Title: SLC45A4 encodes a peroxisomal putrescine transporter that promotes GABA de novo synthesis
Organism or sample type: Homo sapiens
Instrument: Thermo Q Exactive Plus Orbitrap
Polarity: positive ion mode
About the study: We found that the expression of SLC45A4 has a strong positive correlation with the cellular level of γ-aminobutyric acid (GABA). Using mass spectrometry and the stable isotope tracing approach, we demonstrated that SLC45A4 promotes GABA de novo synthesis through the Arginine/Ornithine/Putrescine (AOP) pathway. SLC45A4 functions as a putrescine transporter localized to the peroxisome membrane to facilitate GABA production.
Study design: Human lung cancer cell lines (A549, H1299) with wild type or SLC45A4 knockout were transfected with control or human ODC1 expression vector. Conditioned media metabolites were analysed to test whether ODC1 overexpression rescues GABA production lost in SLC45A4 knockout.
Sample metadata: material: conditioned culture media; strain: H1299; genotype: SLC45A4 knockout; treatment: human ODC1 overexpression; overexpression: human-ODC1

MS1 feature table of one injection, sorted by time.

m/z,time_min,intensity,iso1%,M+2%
548.364,6.04,5.1e4,-,-
309.217,6.04,4.9e4,-,-
197.122,6.04,4.8e4,-,-
228.196,6.04,4.7e4,-,-
187.058,6.05,1.0e5,-,-
111.017,6.05,9.5e4,-,-
249.050,6.05,5.8e4,-,-
158.013,6.05,5.3e4,-,-
93.022,6.05,5.1e4,-,-
282.155,6.05,4.6e4,-,-
209.173,6.05,4.5e4,-,-
205.033,6.05,9.5e4,-,-
422.988,6.05,6.1e4,-,-
301.021,6.05,5.0e4,-,-
257.100,6.06,2.3e5,-,-
182.978,6.06,9.4e4,-,-
180.049,6.06,8.9e4,-,-
220.044,6.06,5.8e4,-,-
119.086,6.06,4.9e4,-,-
231.084,6.07,1.9e5,-,-
254.005,6.07,5.6e4,-,-
78.956,6.07,7.7e4,-,-
275.110,6.08,1.9e5,-,-
319.136,6.08,1.1e5,-,-
286.942,6.08,6.8e4,-,-
363.163,6.08,6.0e4,-,-
144.928,6.09,2.9e5,-,-
209.261,6.09,1.9e5,-,-
323.062,6.09,5.6e4,-,-
206.028,6.09,1.5e5,-,-
224.881,6.09,1.4e5,-,-
333.152,6.09,1.3e5,-,-
289.126,6.09,1.3e5,-,-
212.936,6.09,1.2e5,-,-
526.884,6.09,1.0e5,-,-
402.883,6.09,1.0e5,-,-
548.866,6.09,8.8e4,-,-
577.872,6.09,8.4e4,-,-
617.887,6.09,8.2e4,-,-
290.853,6.09,7.5e4,-,-
227.187,6.09,7.1e4,-,-
229.962,6.09,6.4e4,-,-
323.929,6.09,5.4e4,-,-
377.215,6.09,4.9e4,-,-
380.901,6.10,2.4e5,-,-
400.903,6.10,1.9e5,-,-
302.974,6.10,1.9e5,-,-
215.089,6.10,1.8e5,-,-
274.936,6.10,1.3e5,-,-
198.951,6.10,1.3e5,-,-
524.904,6.10,1.3e5,-,-
340.882,6.10,1.2e5,-,-
358.919,6.10,1.2e5,-,-
546.885,6.10,1.2e5,-,-
252.929,6.10,1.1e5,-,-
248.170,6.10,1.1e5,-,-
464.883,6.10,8.8e4,-,-
104.958,6.10,2.8e5,-,-
171.063,6.10,2.1e5,-,-
129.077,6.10,2.0e5,-,-
462.904,6.10,1.7e5,-,-
242.962,6.10,1.4e5,-,-
242.100,6.10,1.2e5,-,-
262.113,6.10,9.3e4,-,-
486.865,6.10,6.6e4,-,-
129.000,6.10,6.3e4,-,-
177.135,6.11,2.7e5,-,-
135.003,6.11,2.4e5,-,-
522.925,6.11,1.9e5,-,-
241.116,6.11,1.9e5,-,-
139.012,6.11,1.8e5,-,-
338.108,6.11,1.6e5,-,-
172.058,6.11,1.4e5,-,-
308.933,6.11,1.2e5,-,-
321.981,6.11,1.2e5,-,-
223.008,6.11,9.4e4,-,-
228.121,6.11,9.1e4,-,-
295.956,6.11,7.7e4,-,-
201.110,6.11,6.6e4,-,-
257.136,6.11,6.6e4,-,-
399.178,6.11,2.1e5,-,-
628.887,6.11,1.0e5,-,-
519.969,6.11,8.6e4,-,-
156.042,6.12,2.1e5,-,-
189.074,6.12,2.1e5,-,-
544.906,6.12,1.6e5,-,-
304.008,6.12,1.5e5,-,-
177.038,6.12,1.2e5,-,-
157.084,6.12,8.7e4,-,-
329.007,6.12,2.7e5,-,-
233.100,6.12,2.2e5,-,-
331.209,6.12,1.8e5,-,-
614.955,6.12,1.4e5,-,-
520.920,6.12,1.1e5,-,-
245.136,6.12,1.1e5,-,-
197.090,6.12,1.1e5,-,-
295.935,6.12,1.0e5,-,-
422.885,6.12,9.7e4,-,-
266.892,6.13,2.8e5,-,-
269.135,6.13,2.6e5,-,-
285.056,6.13,2.3e5,-,-
599.854,6.13,2.0e5,-,-
501.973,6.13,1.2e5,-,-
632.928,6.13,1.1e5,-,-
790.916,6.13,1.1e5,-,-
147.016,6.13,1.1e5,-,-
419.970,6.13,1.9e5,-,-
608.936,6.13,1.9e5,-,-
438.917,6.13,1.6e5,-,-
191.115,6.13,1.3e5,-,-
872.917,6.13,1.2e5,-,-
287.146,6.13,1.2e5,-,-
306.884,6.13,1.2e5,-,-
243.121,6.13,1.0e5,-,-
166.017,6.13,1.0e5,-,-
358.945,6.14,2.7e5,-,-
212.004,6.14,1.5e5,-,-
532.953,6.14,1.3e5,-,-
285.142,6.14,1.1e5,-,-
356.913,6.14,1.1e5,-,-
329.168,6.14,8.8e4,-,-
215.986,6.14,3.0e5,-,-
446.956,6.14,2.7e5,-,-
582.274,6.14,2.6e5,-,-
107.967,6.14,2.4e5,-,-
189.970,6.14,2.3e5,-,-
365.073,6.14,2.3e5,-,-
393.209,6.14,2.2e5,-,-
440.948,6.14,1.5e5,-,-
604.954,6.14,1.3e5,-,-
530.981,6.14,1.1e5,-,-
668.894,6.14,1.0e5,-,-
222.071,6.15,2.2e5,-,-
411.010,6.15,2.1e5,-,-
351.213,6.15,1.9e5,-,-
447.076,6.15,1.2e5,-,-
338.990,6.15,1.1e5,-,-
130.958,6.15,2.2e5,-,-
727.929,6.15,1.5e5,-,-
246.951,6.15,1.2e5,-,-
306.160,6.15,9.6e4,-,-
490.961,6.16,3.1e5,-,-
80.948,6.16,2.9e5,-,-
861.921,6.16,2.8e5,-,-
348.895,6.16,2.4e5,-,-
660.964,6.16,2.1e5,-,-
943.923,6.16,2.0e5,-,-
482.906,6.16,2.0e5,-,-
584.944,6.16,1.8e5,-,-
682.973,6.16,1.3e5,-,-
672.006,6.16,1.3e5,-,-
206.040,6.16,1.1e5,-,-
487.189,6.16,1.0e5,-,-
907.981,6.16,2.9e5,-,-
379.992,6.16,2.7e5,-,-
852.965,6.16,2.7e5,-,-
911.006,6.16,2.6e5,-,-
931.943,6.16,2.6e5,-,-
705.956,6.16,2.5e5,-,-
765.989,6.16,2.4e5,-,-
773.499,6.16,2.2e5,-,-
448.979,6.16,2.1e5,-,-
951.966,6.16,2.0e5,-,-
818.971,6.16,1.9e5,-,-
672.997,6.16,1.8e5,-,-
520.482,6.16,1.8e5,-,-
252.981,6.16,1.8e5,-,-
533.909,6.16,1.8e5,-,-
82.027,6.16,1.7e5,-,-
543.942,6.16,1.7e5,-,-
432.717,6.16,1.4e5,-,-
353.976,6.16,1.4e5,-,-
708.450,6.16,1.2e5,-,-
528.962,6.16,1.2e5,-,-
850.441,6.17,2.2e5,-,-
528.480,6.17,2.2e5,-,-
638.514,6.17,2.1e5,-,-
430.898,6.17,2.0e5,-,-
855.000,6.17,2.0e5,-,-
326.913,6.17,1.7e5,-,-
645.937,6.17,1.7e5,-,-
556.010,6.17,1.6e5,-,-
570.958,6.17,1.5e5,-,-
719.927,6.17,1.5e5,-,-
745.613,6.17,1.3e5,-,-
801.931,6.17,1.3e5,-,-
633.952,6.17,1.1e5,-,-
681.857,6.17,8.7e4,-,-
972.944,6.17,2.7e5,-,-
541.951,6.17,2.1e5,-,-
350.794,6.17,1.9e5,-,-
602.485,6.17,1.6e5,-,-
871.949,6.17,1.6e5,-,-
493.013,6.17,1.4e5,-,-
148.023,6.17,1.4e5,-,-
908.483,6.17,1.4e5,-,-
259.115,6.17,1.2e5,-,-
469.936,6.17,1.2e5,-,-
867.482,6.18,3.1e5,165,-
789.949,6.18,2.4e5,-,-
